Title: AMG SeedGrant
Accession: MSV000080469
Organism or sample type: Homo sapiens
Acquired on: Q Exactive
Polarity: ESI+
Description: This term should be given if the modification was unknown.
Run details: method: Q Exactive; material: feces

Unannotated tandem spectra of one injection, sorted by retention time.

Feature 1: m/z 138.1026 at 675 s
80.050 6
81.045 3
82.066 4
83.061 5
84.056 3
94.065 4
95.061 9
96.056 5
96.081 3
97.040 4
97.076 28
111.092 5
121.076 28
138.102 100

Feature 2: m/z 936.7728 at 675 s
283.263 96
311.294 100
936.770 62

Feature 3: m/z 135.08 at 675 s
81.045 2
82.053 2
83.025 2
84.032 9
93.045 100
94.053 94
95.061 4
108.056 3
108.069 3
109.040 1
120.056 1
135.079 90

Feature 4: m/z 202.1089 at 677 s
79.030 3
93.045 3
114.957 9
120.056 11
121.063 2
132.967 6
134.071 5
161.082 100
162.090 7
175.098 7
178.959 15
179.092 13
196.970 2
202.108 43

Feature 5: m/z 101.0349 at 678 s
76.040 1
83.025 3
83.061 3
84.045 3
84.069 16
84.081 70
85.053 1
86.084 8
101.035 100

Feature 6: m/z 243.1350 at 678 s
114.956 4
132.967 9
134.071 3
161.082 34
163.098 3
178.960 29
179.093 12
196.970 8
201.976 7
202.109 100
203.117 3
216.125 3
220.119 78
243.135 58

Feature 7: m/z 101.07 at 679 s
76.040 1
83.025 4
83.050 1
83.061 3
84.045 3
84.069 19
84.081 96
85.053 1
86.084 10
101.071 100

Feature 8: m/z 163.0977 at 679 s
81.045 39
82.053 47
83.061 2
95.061 11
97.077 4
98.072 3
110.072 2
121.076 4
122.071 65
123.079 66
136.087 24
140.082 9
146.071 7
163.098 100

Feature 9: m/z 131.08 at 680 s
78.999 3
85.077 7
87.005 4
88.005 100
89.940 1
97.010 67
98.048 2
106.015 6
107.951 1
111.020 1
113.964 3
115.964 28
116.972 7
131.081 2

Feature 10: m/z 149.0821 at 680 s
81.045 11
83.061 4
85.040 7
95.061 4
107.061 12
108.057 14
108.068 88
109.063 2
109.076 5
121.028 5
122.071 47
132.055 3
140.082 14
149.082 100

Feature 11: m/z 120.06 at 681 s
79.030 71
80.038 8
93.045 100

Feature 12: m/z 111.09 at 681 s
78.999 1
83.061 1
84.081 1
88.005 22
94.066 4
96.056 1
96.069 2
97.010 20
106.015 2
111.092 100
